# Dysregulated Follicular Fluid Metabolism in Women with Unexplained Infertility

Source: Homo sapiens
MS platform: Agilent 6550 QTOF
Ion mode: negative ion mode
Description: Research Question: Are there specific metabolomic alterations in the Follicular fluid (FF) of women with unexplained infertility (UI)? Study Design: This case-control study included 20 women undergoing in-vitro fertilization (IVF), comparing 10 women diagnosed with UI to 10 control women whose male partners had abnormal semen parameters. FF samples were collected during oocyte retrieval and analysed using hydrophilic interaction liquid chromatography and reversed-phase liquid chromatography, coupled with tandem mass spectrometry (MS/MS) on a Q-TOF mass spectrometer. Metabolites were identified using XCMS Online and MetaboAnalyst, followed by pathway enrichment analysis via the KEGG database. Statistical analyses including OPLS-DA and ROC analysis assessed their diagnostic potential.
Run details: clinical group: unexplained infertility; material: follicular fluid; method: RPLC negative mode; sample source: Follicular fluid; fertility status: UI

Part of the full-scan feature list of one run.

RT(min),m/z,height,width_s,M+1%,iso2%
17.32,118.8988,5.1e2,19,-,-
17.32,202.8284,4.7e2,5,-,-
17.33,214.9952,6.6e2,12,-,-
17.33,346.9940,4.3e2,8,-,-
17.33,209.0033,3.6e2,9,-,-
17.33,265.8473,3.5e2,28,-,-
17.35,155.9188,5.4e2,7,-,-
17.35,212.9955,5.3e2,11,-,-
17.37,175.9287,7.8e2,11,-,-
17.37,310.8798,6.7e2,30,-,-
17.37,202.8007,6.6e2,9,-,-
17.37,218.9877,5.5e2,11,-,-
17.40,176.9248,2.4e3,16,-,-
17.40,178.9232,1.5e3,14,-,-
17.40,133.9323,8.5e2,15,-,-
17.40,202.9225,7.3e2,14,-,-
17.40,406.8981,7.0e2,9,-,-
17.40,346.8899,6.9e2,13,-,-
17.40,208.9824,4.3e2,7,-,-
17.40,180.9216,3.9e2,8,-,-
17.40,186.8714,3.3e2,8,-,-
17.42,140.9503,2.6e3,15,-,-
17.42,148.8897,2.6e3,18,-,-
17.42,139.9534,9.6e2,11,-,-
17.42,180.9857,8.8e2,8,-,-
17.42,171.0178,6.4e2,20,-,-
17.42,193.8980,5.5e2,12,-,-
17.42,234.7979,3.6e2,5,-,-
17.42,182.9867,2.8e2,21,-,-
17.43,226.8663,2.1e3,15,-,-
17.43,192.8907,2.1e3,24,-,-
17.43,156.9196,1.8e3,17,-,-
17.43,131.9357,1.6e3,13,-,-
17.43,194.8931,1.4e3,9,-,-
17.43,296.9495,7.0e2,19,-,-
17.43,180.8780,6.6e2,9,-,-
17.43,141.9506,5.2e2,8,-,-
17.43,260.7869,5.0e2,10,-,-
17.43,126.9030,4.7e2,21,-,-
17.43,208.9852,3.5e2,12,-,-
